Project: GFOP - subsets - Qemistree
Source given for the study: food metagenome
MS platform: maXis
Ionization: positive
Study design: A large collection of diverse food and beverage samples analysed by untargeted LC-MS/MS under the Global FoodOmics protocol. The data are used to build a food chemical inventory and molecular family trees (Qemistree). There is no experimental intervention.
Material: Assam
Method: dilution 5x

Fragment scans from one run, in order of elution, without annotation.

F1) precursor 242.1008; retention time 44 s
> 97.9921/0.02
> 110.0712/0.07
> 112.0705/0.02
> 122.0552/0.02
> 135.0658/0.03
> 137.0285/0.03
> 137.0832/0.07
> 138.0666/0.25
> 139.0705/0.02
> 146.0358/0.04
> 163.0621/0.07
> 166.0272/0.03
> 181.0725/1.00
> 182.0762/0.08
> 184.0333/0.02
> 194.0271/0.02
> 212.0380/0.02
> 219.0169/0.06
> 230.0428/0.02
> 237.0301/0.12

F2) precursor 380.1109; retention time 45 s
> 138.0658/0.19
> 181.0723/0.93
> 182.0747/0.09
> 198.9971/0.04
> 203.0545/1.00
> 204.0523/0.06
> 219.0204/0.03
> 221.0655/0.18
> 222.0704/0.03
> 237.0287/0.12
> 252.0789/0.04
> 255.0420/0.16
> 273.0522/0.55
> 274.0511/0.07
> 374.0881/0.05

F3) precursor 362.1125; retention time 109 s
> 85.0286/0.02
> 98.9761/0.03
> 103.0545/0.12
> 131.0495/1.00
> 132.0515/0.06
> 145.0484/0.03
> 163.0758/0.21
> 164.0769/0.03
> 201.0077/0.03
> 219.0199/0.12
> 222.0230/0.02
> 237.0296/0.06
> 240.0318/0.03
> 258.0429/0.02

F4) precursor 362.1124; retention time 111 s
> 97.0270/0.02
> 98.9779/0.03
> 103.0548/0.16
> 110.9770/0.04
> 127.0326/0.02
> 128.9861/0.03
> 131.0495/1.00
> 132.0523/0.12
> 146.9973/0.02
> 163.0747/0.17
> 170.9981/0.02
> 189.0051/0.03
> 201.0057/0.04
> 219.0185/0.12
> 222.0185/0.03
> 237.0269/0.14
> 255.0365/0.03
> 318.0453/0.02

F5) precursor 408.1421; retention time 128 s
> 138.0680/0.04
> 144.0375/0.06
> 153.0421/0.07
> 166.0453/0.15
> 175.0517/0.10
> 194.0796/0.08
> 195.0562/0.04
> 195.0874/0.12
> 196.0478/0.04
> 204.0628/0.23
> 210.0765/0.07
> 217.0699/0.78
> 218.0709/0.05
> 223.0680/0.08
> 232.0717/0.85
> 235.0798/0.21
> 241.0767/1.00
> 242.0786/0.05
> 269.0565/0.07
> 273.0503/0.08
> 287.0655/0.10
> 320.1066/0.31

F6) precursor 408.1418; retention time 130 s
> 144.0380/0.08
> 153.0424/0.10
> 166.0457/0.15
> 175.0506/0.10
> 194.0800/0.10
> 195.0598/0.05
> 195.0867/0.11
> 196.0493/0.05
> 201.0708/0.04
> 204.0630/0.21
> 210.0772/0.11
> 217.0696/0.87
> 218.0713/0.06
> 223.0669/0.11
> 232.0720/0.94
> 235.0807/0.23
> 241.0768/1.00
> 242.0784/0.04
> 269.0548/0.07
> 273.0510/0.06
> 287.0659/0.11
> 320.1060/0.36

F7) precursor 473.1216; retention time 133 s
> 84.9402/0.03
> 84.9613/0.27
> 102.9728/0.09
> 120.9822/0.04
> 195.0867/0.15
> 232.0742/0.03
> 241.0714/0.03
> 269.0589/0.04
> 279.0388/0.09
> 280.0468/0.03
> 283.0601/0.04
> 287.0627/0.05
> 297.0509/0.44
> 298.0491/0.07
> 301.0737/0.05
> 315.0059/0.02
> 315.0612/1.00
> 316.0634/0.09
> 317.0691/0.02
> 320.1062/0.03

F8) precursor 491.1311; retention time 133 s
> 135.0398/0.05
> 138.0640/0.06
> 158.9948/0.06
> 161.0105/0.05
> 163.0398/0.34
> 195.0872/1.00
> 196.0901/0.12
> 251.0225/0.24
> 252.0293/0.06
> 255.0178/0.08
> 267.0200/0.19
> 269.0329/0.94
> 270.0377/0.10
> 273.0303/0.12
> 285.0302/0.11
> 287.0633/0.08
> 295.0192/0.09
> 313.0211/0.37
> 315.0630/0.08
> 353.0729/0.09
> 357.0727/0.06
> 443.1075/0.08

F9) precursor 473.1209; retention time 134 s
> 84.9614/0.42
> 102.9546/0.03
> 102.9702/0.09
> 138.9900/0.05
> 163.0388/0.04
> 195.0872/0.19
> 196.0852/0.03
> 279.0421/0.11
> 283.0628/0.04
> 287.0681/0.05
> 297.0505/0.71
> 298.0276/0.05
> 298.0572/0.10
> 301.0713/0.06
> 315.0607/1.00
> 316.0626/0.10
> 317.0664/0.05
> 320.1082/0.05

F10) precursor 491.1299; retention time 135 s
> 124.9916/0.05
> 138.0669/0.10
> 163.0381/0.31
> 195.0868/0.95
> 196.0907/0.17
> 249.0267/0.08
> 251.0241/0.23
> 252.0246/0.06
> 267.0182/0.08
> 269.0327/1.00
> 270.0319/0.08
> 273.0277/0.13
> 285.0276/0.07
> 287.0679/0.05
> 295.0171/0.06
> 297.0458/0.06
> 313.0222/0.34
> 314.0255/0.11
> 353.0795/0.06
> 383.0861/0.06
> 411.0623/0.05
> 443.1093/0.12

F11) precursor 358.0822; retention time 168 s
> 91.0564/0.04
> 119.0497/0.17
> 124.9904/0.04
> 143.0017/0.04
> 147.0440/1.00
> 148.0485/0.08
> 161.0116/0.04
> 213.0153/0.03
> 213.0483/0.05
> 215.0518/0.06
> 221.0102/0.08
> 231.0165/0.05
> 239.0234/0.10
> 257.0348/0.11
> 267.0382/0.06

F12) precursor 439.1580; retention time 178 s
> 140.0452/0.03
> 153.0190/0.03
> 185.0434/0.10
> 202.0598/0.10
> 439.1570/1.00

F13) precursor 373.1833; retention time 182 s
> 138.0685/0.04
> 139.0407/0.04
> 195.0872/0.21
> 371.1713/0.03
> 373.1839/1.00

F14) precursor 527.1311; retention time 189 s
> 119.0489/0.06
> 147.0438/1.00
> 148.0470/0.11
> 239.0225/0.03
> 257.0361/0.06
> 307.0449/0.03
> 325.0626/0.03
> 349.0619/0.03
> 377.0561/0.04
> 395.0642/0.08
> 396.0686/0.02
> 413.0737/0.23
> 414.0775/0.04
> 431.0886/0.03
> 463.0914/0.03

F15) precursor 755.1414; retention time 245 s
> 139.0394/1.00
> 140.0402/0.09
> 153.0183/0.25
> 163.0387/0.05
> 229.0527/0.07
> 261.0391/0.05
> 273.0389/0.08
> 285.0417/0.04
> 291.0526/0.04
> 309.0377/0.05
> 333.0554/0.05
> 365.0656/0.43
> 366.0647/0.08
> 367.0788/0.21
> 379.0913/0.05
> 393.0606/0.18
> 394.0638/0.08
> 411.0713/0.05
> 427.1010/0.04
> 435.0942/0.09
> 564.0818/0.04
> 585.1301/0.05

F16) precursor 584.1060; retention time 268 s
> 137.0598/0.06
> 139.0391/1.00
> 140.0435/0.07
> 153.0202/0.09
> 181.0485/0.03
> 261.0382/0.09
> 262.0418/0.03
> 273.0391/0.05
> 274.0466/0.04
> 285.0376/0.04
> 335.0455/0.04
> 357.1336/0.03
> 381.0419/0.04
> 387.1503/0.04
> 393.0629/0.04
> 409.0982/0.04
> 427.1042/0.09
> 465.0490/0.10
> 483.0572/0.16
> 501.0766/0.04
> 565.1336/0.28
> 566.1341/0.07

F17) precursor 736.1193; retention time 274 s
> 139.0394/1.00
> 140.0413/0.06
> 147.0439/0.23
> 153.0205/0.12
> 287.0518/0.08
> 379.0829/0.04
> 409.0960/0.05
> 433.1148/0.04
> 441.0827/0.04
> 465.0475/0.18
> 483.0579/0.12
> 484.0735/0.04
> 501.0762/0.04
> 601.0942/0.23
> 602.0925/0.04
> 603.0797/0.09
> 604.0920/0.06
> 617.0579/0.15
> 618.0638/0.04
> 621.1009/0.04
> 635.0748/0.07
> 653.0807/0.04

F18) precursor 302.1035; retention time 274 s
> 137.0224/0.81
> 153.0178/0.96
> 201.0520/0.32
> 229.0484/1.00
> 257.0459/0.45
> 274.0439/0.20
> 285.0399/0.36

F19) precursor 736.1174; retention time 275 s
> 139.0385/1.00
> 140.0403/0.06
> 147.0429/0.38
> 153.0194/0.15
> 287.0545/0.13
> 291.0830/0.06
> 375.0375/0.04
> 391.0826/0.06
> 407.0751/0.05
> 409.0916/0.06
> 465.0503/0.09
> 483.0677/0.08
> 569.1088/0.05
> 595.1165/0.05
> 601.0966/0.31
> 602.0929/0.06
> 603.0865/0.07
> 617.0663/0.12
> 618.0612/0.07
> 621.0909/0.05
> 635.0688/0.09

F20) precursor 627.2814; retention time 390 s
> 567.2573/0.10
> 568.2712/0.06
> 624.0350/0.20
> 625.0372/0.05
> 627.2819/1.00

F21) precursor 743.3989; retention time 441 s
> 97.1006/0.05
> 125.0987/0.06
> 171.1001/0.10
> 189.1140/0.10
> 227.1255/0.08
> 239.2350/0.09
> 313.2746/0.09
> 483.3693/1.00
> 484.3733/0.43
> 485.3763/0.03

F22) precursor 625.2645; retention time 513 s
> 393.9677/0.03
> 413.9765/0.03
> 455.9874/0.02
> 475.9928/0.03
> 477.9886/0.05
> 540.0064/0.12
> 558.0154/0.04
> 622.0283/1.00
> 623.0295/0.23

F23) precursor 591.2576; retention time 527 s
> 460.2285/0.03
> 461.2224/0.03
> 473.2429/0.02
> 487.2463/0.05
> 506.2227/0.02
> 515.2512/0.02
> 531.2380/0.12
> 532.2445/0.08
> 533.2554/0.29
> 534.2592/0.07
> 564.2352/0.03
> 565.2856/0.02
> 589.2482/0.03
> 591.2599/1.00

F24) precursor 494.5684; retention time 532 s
> 270.3168/0.04
> 494.5667/1.00

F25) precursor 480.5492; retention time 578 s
> 480.5495/1.00

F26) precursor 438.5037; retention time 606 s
> 214.2551/0.03
> 438.5036/1.00

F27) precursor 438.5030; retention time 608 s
> 214.2538/0.03
> 438.5034/1.00

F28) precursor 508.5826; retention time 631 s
> 506.5685/0.08
> 508.5828/1.00

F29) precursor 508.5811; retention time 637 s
> 203.0534/0.05
> 508.5825/1.00

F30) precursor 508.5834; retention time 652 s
> 203.0509/0.07
> 506.5298/0.05
> 506.5640/0.06
> 508.5820/1.00

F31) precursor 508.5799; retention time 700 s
> 135.0011/0.05
> 508.5795/1.00

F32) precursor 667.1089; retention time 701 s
> 417.2469/0.07
> 510.3272/0.06
> 533.3231/0.06
> 651.4250/0.06
> 667.1045/1.00

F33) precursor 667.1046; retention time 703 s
> 342.2254/0.06
> 649.4174/0.06
> 651.4299/0.09
> 652.0995/0.06
> 667.1069/1.00

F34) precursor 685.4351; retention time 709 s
> 685.2390/0.01
> 685.4360/1.00

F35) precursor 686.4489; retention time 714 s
> 158.9640/0.04
> 394.2563/0.03
> 417.2391/0.03
> 423.2639/0.04
> 510.3238/0.03
> 670.7835/0.03
> 683.4321/0.04
> 686.4492/1.00

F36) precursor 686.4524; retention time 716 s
> 475.2816/0.04
> 539.3517/0.05
> 670.7831/0.06
> 671.1201/0.06
> 671.4492/0.07
> 686.4500/1.00

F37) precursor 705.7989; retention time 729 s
> 394.7454/0.06
> 452.2914/0.07
> 475.2849/0.05
> 690.4672/0.10
> 690.7961/0.07
> 705.8000/1.00

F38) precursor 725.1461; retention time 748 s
> 533.3286/0.05
> 685.4358/0.09
> 686.4366/0.08
> 705.4558/0.06
> 707.4624/0.06
> 709.8151/0.08
> 710.1797/0.05
> 725.1462/1.00

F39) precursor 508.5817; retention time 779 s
> 135.0021/0.11
> 158.9637/0.05
> 506.5594/0.06
> 508.5827/1.00
